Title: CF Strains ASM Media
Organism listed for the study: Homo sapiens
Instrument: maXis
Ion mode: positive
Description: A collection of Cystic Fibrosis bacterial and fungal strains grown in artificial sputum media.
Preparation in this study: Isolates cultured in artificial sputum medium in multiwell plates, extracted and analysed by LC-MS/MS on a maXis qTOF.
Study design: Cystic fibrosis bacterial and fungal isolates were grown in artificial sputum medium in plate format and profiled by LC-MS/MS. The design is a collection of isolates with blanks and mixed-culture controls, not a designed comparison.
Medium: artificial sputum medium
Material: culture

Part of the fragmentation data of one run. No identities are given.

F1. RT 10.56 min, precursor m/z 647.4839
121.0993 128
133.0827 152
149.0261 145
154.1311 159
194.1102 140
252.2676 145
262.2501 152
264.2701 380
265.2738 133
265.3084 133
270.3083 176
280.2350 138
296.1820 126
313.2736 150
333.2032 133
335.2223 188
391.2341 166
544.8577 128
581.3706 136
589.5520 140
609.2910 166
627.2076 155
632.6121 159
644.4196 143
645.3716 231
645.4951 221
645.6152 235
647.4852 999

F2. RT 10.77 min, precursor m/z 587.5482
110.0999 55
113.0330 41
117.0969 45
175.1341 51
184.0737 40
187.1012 43
245.2337 51
256.9089 52
259.7909 51
265.1949 40
269.0969 45
282.2716 47
295.1837 41
309.3208 48
320.0436 40
342.2287 40
380.2574 61
404.7420 49
429.1129 39
447.2920 40
461.1791 51
472.8116 41
498.2978 44
523.9934 50
563.3704 48
581.8400 47
584.4536 56
587.5463 999

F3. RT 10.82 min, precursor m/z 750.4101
86.0981 129
125.0864 122
177.1682 120
184.0760 291
257.1544 137
353.2302 111
385.2899 135
386.2856 107
433.0959 118
480.5104 111
488.1927 109
503.3426 118
555.7109 161
578.5221 116
579.5361 118
605.5629 126
606.0078 122
606.5522 334
606.6196 135
635.5085 107
708.9974 184
709.3807 948
710.3962 422
711.3773 999
712.3815 304
713.3667 122
747.5059 180
748.4973 176

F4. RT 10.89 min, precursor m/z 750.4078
107.0838 164
109.1009 134
127.1178 143
184.0750 448
267.2640 118
323.8204 121
326.0276 148
346.2818 148
364.2686 184
445.2759 164
457.8635 150
562.2852 139
565.8402 123
605.5447 300
606.5593 180
660.0289 139
670.3903 148
709.3809 999
709.4606 130
709.5207 118
710.3851 803
711.3766 585
712.3814 221
713.3753 127
746.5911 137
747.4847 139
748.4896 143
750.4034 209

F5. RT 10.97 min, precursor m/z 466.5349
85.1030 36
90.9793 22
101.0617 30
122.0634 36
142.0266 21
150.0759 25
177.1123 23
184.0720 22
199.1464 26
214.2535 21
230.1208 25
242.2855 23
247.1109 28
270.2521 29
270.3157 22
330.3813 24
349.1988 23
376.0935 30
376.1668 36
379.0097 22
403.2790 21
409.7275 25
424.3449 25
442.4446 21
450.5006 22
451.4546 25
452.3674 23
466.5344 999

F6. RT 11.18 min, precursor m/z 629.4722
115.1112 94
125.0173 62
162.0479 72
222.9703 78
223.0593 68
251.2149 64
261.2213 81
265.2689 68
313.2763 71
314.2622 75
315.2003 68
317.2109 69
318.2036 74
319.2310 94
332.2953 67
353.2668 61
373.2730 72
388.2916 69
448.8817 72
474.2166 77
493.1806 67
571.3903 64
606.9316 92
611.3914 72
615.5122 69
627.5331 72
627.5731 111
629.4725 999

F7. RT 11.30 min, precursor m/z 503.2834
95.0976 168
107.9641 100
139.0718 91
149.0965 102
180.9586 131
185.0135 81
190.0274 93
256.2658 97
268.3035 100
285.3325 85
311.1836 116
334.2156 122
357.1865 126
369.2293 120
421.9577 85
436.3910 93
444.5050 87
457.2782 348
464.4379 151
473.1447 91
478.8216 187
499.3680 108
500.4918 100
500.5226 116
501.3592 201
501.5000 87
501.5320 87
503.2813 999

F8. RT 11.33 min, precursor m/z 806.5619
86.0981 96
104.0795 85
123.8644 75
139.1514 81
146.9835 219
168.0210 77
184.0752 999
185.0775 137
188.0078 80
217.7479 101
265.1723 85
373.2622 81
435.3036 78
474.4686 94
476.2996 99
496.3386 89
521.2941 88
542.4869 86
623.4950 101
625.5146 174
625.5655 80
626.5682 81
627.5232 85
641.4958 105
746.5267 77
747.5033 93
749.5046 120
750.5185 109

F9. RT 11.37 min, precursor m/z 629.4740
87.0432 108
90.9927 81
93.0674 97
121.0620 86
131.0382 78
143.1139 82
199.1524 101
203.1812 84
284.3528 76
293.2040 100
313.2757 103
317.2121 130
317.2476 82
318.2074 81
339.3482 81
347.1075 84
356.2215 86
366.3396 78
374.1884 76
375.3005 79
387.0360 95
447.2837 101
609.4084 78
610.5671 106
626.5311 89
627.3554 152
627.5757 108
629.4746 999

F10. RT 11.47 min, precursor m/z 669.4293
87.0465 160
115.0771 128
141.1019 135
157.1188 107
186.1261 156
200.1210 126
226.9456 113
260.3001 126
445.2840 160
445.8714 143
471.1521 126
495.2766 117
537.5802 147
543.4911 132
570.3076 107
603.7772 115
607.0395 120
607.3976 149
618.5193 113
625.3655 135
629.1990 109
629.3736 999
629.5082 117
630.3748 862
631.3695 152
631.4072 109
647.9299 113
669.4297 130

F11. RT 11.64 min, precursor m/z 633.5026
93.0749 147
123.1131 124
203.1694 97
229.8615 147
264.2679 108
265.2656 122
270.2814 156
377.2816 111
417.3389 113
431.3385 97
435.2155 106
459.0377 140
470.3242 111
474.3290 111
585.3906 99
586.4125 95
586.4606 111
586.5280 138
591.3714 120
615.1226 104
618.6576 118
629.4730 106
630.0717 95
630.2064 97
630.5458 104
631.4056 228
631.4883 999
633.5043 588

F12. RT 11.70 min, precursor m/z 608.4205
81.0701 61
89.0613 45
105.0735 51
125.0752 64
158.9632 46
165.1295 67
181.1752 47
271.2893 47
282.2832 73
293.2129 42
308.2518 49
310.3128 71
311.3131 60
323.3057 53
407.9716 42
420.2604 47
476.3017 45
492.5414 44
550.3207 42
558.5163 53
569.5632 56
589.5803 44
605.3980 56
605.4867 67
605.6094 72
606.2569 58
606.6143 63
608.4199 999

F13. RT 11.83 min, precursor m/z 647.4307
123.0402 103
132.9240 111
216.9152 111
241.1411 102
262.2181 126
262.2528 117
277.1312 115
313.3322 126
338.9810 111
399.1335 96
468.9366 100
536.3468 113
545.2388 98
576.4908 324
577.4955 222
578.5127 96
579.5198 94
579.5916 105
591.4064 92
594.6333 111
608.4172 999
609.4290 207
619.8391 115
644.3868 117
645.3758 117
645.4902 130
645.5802 92
647.4305 245

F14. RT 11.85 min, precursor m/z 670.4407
123.1176 211
145.0876 159
155.1095 144
195.1468 199
215.1454 251
250.8779 147
265.2689 141
313.2763 181
361.1941 129
372.9812 159
424.2751 129
425.3568 126
459.3275 181
465.5299 181
583.2927 159
584.5175 126
612.4584 162
613.4658 135
617.0222 156
630.0168 165
631.5845 132
654.5192 159
666.6223 178
667.5563 141
667.7159 126
668.5532 144
668.6265 545
670.4440 999

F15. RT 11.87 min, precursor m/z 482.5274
123.1200 111
176.0665 90
198.2221 131
205.0128 92
210.8284 133
228.2224 103
228.2644 107
242.2854 115
244.2976 84
248.8611 86
254.2459 96
254.2829 256
255.2897 96
256.2659 92
258.2757 117
266.1017 82
271.1257 80
284.2890 76
285.1410 117
324.1677 96
379.3237 82
382.4117 125
440.2987 78
463.4144 92
464.5120 189
478.4604 119
480.5508 999
482.5286 724

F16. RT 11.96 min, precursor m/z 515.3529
82.9457 91
157.0865 97
208.7696 101
223.1278 107
251.9718 113
256.2638 164
257.2689 115
258.2806 97
269.2989 101
269.8603 95
282.3114 111
283.2628 135
284.2654 105
325.3640 109
336.8040 99
347.2442 121
363.7869 140
408.7812 109
411.2703 119
435.0709 107
469.3067 212
469.3510 127
472.3834 97
512.5184 174
512.6069 103
513.4084 101
513.5044 144
515.3566 999

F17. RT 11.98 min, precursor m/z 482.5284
98.1061 117
114.1301 135
117.9587 143
215.1476 159
226.2563 96
228.1980 124
228.2610 137
230.2475 193
240.2656 132
254.2893 132
256.2621 104
256.2971 150
258.2772 100
260.1718 113
271.0238 115
283.1836 106
283.3241 132
286.3031 150
370.1572 104
374.3838 117
382.7921 111
440.9071 139
463.5206 93
464.5111 98
464.5483 104
465.5305 135
480.5501 999
482.5314 875

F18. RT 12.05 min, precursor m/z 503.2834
183.0608 99
199.1184 99
235.8066 127
237.1087 118
273.0140 155
280.2078 141
284.1580 97
308.2376 102
349.1915 86
357.2542 83
371.1601 134
399.2324 86
400.2629 99
406.0222 132
409.2651 102
437.2378 88
439.8604 120
445.2506 132
457.2742 419
458.2828 95
459.2681 155
459.3022 86
462.4259 143
489.3742 141
490.7339 123
491.4079 111
501.5296 169
503.2823 999

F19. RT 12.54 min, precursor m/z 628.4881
123.1154 67
144.1070 61
157.1262 81
218.2170 59
246.1774 55
259.0252 75
274.8925 86
277.1216 62
283.2672 71
289.2503 65
301.2108 74
417.2456 68
425.0207 67
441.5084 61
477.9075 61
521.6017 59
540.5569 59
545.5923 77
553.3832 65
560.3821 61
560.5012 999
561.5059 308
561.5806 65
562.4982 234
576.5097 56
604.8521 75
626.3033 58
626.5866 111

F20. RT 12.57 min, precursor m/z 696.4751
233.1738 75
242.2822 70
282.3116 83
309.3311 69
311.2921 75
312.3030 91
389.2551 78
425.3328 80
440.6740 74
445.3643 92
454.8106 70
475.0141 72
491.3422 74
537.5763 70
560.5009 999
560.6135 69
560.9487 80
561.5025 465
562.5023 83
563.5353 78
580.9818 70
602.5087 108
632.5600 70
639.4848 111
650.4885 89
693.4583 75
694.6265 149
694.7203 89

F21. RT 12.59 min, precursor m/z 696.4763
158.1901 92
177.1182 110
289.2581 100
319.2043 78
395.0002 70
409.3267 68
418.2060 71
433.3904 57
441.3430 77
449.3257 64
457.2835 70
477.3532 81
551.0077 62
560.5029 999
561.5035 235
561.6177 57
562.5062 122
563.0035 59
565.5723 71
577.3809 70
578.4752 71
630.5732 71
639.6556 73
655.4730 57
658.0048 67
664.7784 68
693.6064 89
694.6140 104

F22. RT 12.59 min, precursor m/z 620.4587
89.0615 150
122.0946 123
177.1103 138
204.9791 125
264.2726 113
272.9656 107
340.3543 105
346.3049 103
353.1486 107
358.3488 113
442.2956 109
471.3354 105
497.3275 99
506.9668 117
560.5017 999
561.5009 249
562.5182 115
573.3591 131
574.3588 162
601.6370 115
617.3809 125
617.5826 283
617.9186 129
618.1459 113
618.5116 109
618.5901 148
618.6066 121
618.6235 239

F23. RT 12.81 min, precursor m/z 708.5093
151.0344 110
184.0728 98
185.0779 258
233.1551 98
257.2526 127
287.0098 117
304.9794 96
365.2286 127
369.2627 127
419.0096 102
495.2638 478
496.2707 476
551.3232 471
551.4955 106
552.3342 125
566.5486 98
591.4826 125
607.3885 999
607.9652 96
608.3921 200
611.9025 106
639.5002 169
640.4927 238
663.4528 567
663.5361 140
664.4534 165
665.4595 202
706.8801 117

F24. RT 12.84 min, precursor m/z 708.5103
203.1301 73
311.2956 72
325.2099 109
341.1997 65
417.2421 73
440.1442 85
459.0853 72
482.5299 66
495.2635 398
496.2694 528
511.5051 78
551.3275 866
552.3314 404
553.3318 275
555.0546 96
591.4919 93
607.3912 882
608.3918 607
608.4769 95
609.4024 95
609.4522 79
610.3929 130
616.6133 80
640.3983 76
663.4524 999
664.4570 471
669.4534 73
706.6065 76

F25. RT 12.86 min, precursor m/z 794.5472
82.0683 126
86.0977 128
110.1040 110
128.1112 124
130.0978 250
130.1605 265
132.1036 234
184.0790 101
229.1481 99
285.1140 122
396.7791 95
442.4702 132
495.2678 211
496.2809 147
496.3427 101
543.3111 95
551.3292 581
552.3306 195
553.3279 114
607.3917 999
607.4664 108
608.3921 449
609.4122 174
663.4532 784
664.4559 312
665.4625 186
779.0198 110
782.5748 106

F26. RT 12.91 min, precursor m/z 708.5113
115.0773 30
184.0791 46
185.0729 28
262.9402 30
311.1974 28
363.1676 28
417.2016 27
439.2081 66
490.3338 27
495.2668 340
496.2668 204
497.2788 29
551.3278 885
552.3317 402
553.3348 84
554.3312 38
555.3885 26
591.4958 41
605.0878 29
607.3909 999
608.3935 475
609.4001 132
663.4546 684
664.4521 360
665.4561 170
667.8865 27
705.4389 40
708.5182 59

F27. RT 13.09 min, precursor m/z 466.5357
89.0577 48
97.1067 44
111.1191 45
133.0872 39
183.1445 33
184.8864 46
214.2493 37
226.2149 41
233.1588 38
240.0782 36
242.2850 51
243.2921 53
254.7122 35
283.2645 42
283.3481 40
301.9813 37
304.2377 33
305.6679 36
325.1779 44
362.8894 36
381.0293 41
392.6801 35
400.9957 35
403.1920 44
418.8560 47
464.2167 51
464.5622 33
466.5349 999

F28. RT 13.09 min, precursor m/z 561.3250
124.0880 120
158.0249 182
162.0559 146
193.0426 105
210.8891 100
213.0075 96
226.9510 96
243.2983 177
310.3040 96
364.8839 115
370.9693 120
381.3087 115
424.9642 129
443.1315 112
457.2827 131
469.3430 112
503.1732 100
508.9776 105
515.3231 112
515.3657 100
517.5250 112
558.3289 98
558.4697 148
558.5451 103
559.2310 117
559.3826 535
559.5212 521
561.3247 999

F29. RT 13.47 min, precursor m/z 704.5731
86.1017 137
104.1078 112
125.0009 153
183.8740 181
184.0736 999
185.0787 128
208.8443 114
215.1332 114
229.8918 139
301.9083 130
319.9011 153
332.0383 107
421.2224 102
430.9799 107
466.5258 132
478.3425 153
488.7237 118
497.8093 109
509.7709 149
531.9036 151
557.7222 121
558.6146 125
565.7408 105
570.6165 165
581.6044 114
627.0521 105
642.3763 153
646.1252 172

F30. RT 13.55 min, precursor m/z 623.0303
153.1427 235
160.9718 225
202.1084 201
208.9678 201
248.9392 228
288.9395 235
289.9947 228
290.9365 251
309.9561 238
351.9444 205
393.9703 369
415.9801 268
438.6938 205
455.9810 258
458.0122 205
469.2604 258
475.9927 426
477.9878 657
485.8363 218
498.0177 248
503.4043 211
512.2693 265
520.7625 215
540.0060 892
541.0143 238
558.0165 235
584.8255 225
623.0289 999

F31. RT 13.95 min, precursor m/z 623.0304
168.0078 189
185.9525 413
188.9599 196
248.9202 193
277.0290 223
311.9502 248
332.9478 202
352.0164 208
381.8632 263
391.9745 196
393.9686 269
413.9830 269
414.8535 211
414.9561 388
415.9659 287
455.9933 632
473.8444 189
475.9900 275
477.2299 211
477.9899 422
481.9400 199
483.7658 245
487.2918 193
540.0060 761
548.9685 202
558.0170 312
601.9859 196
623.0297 999
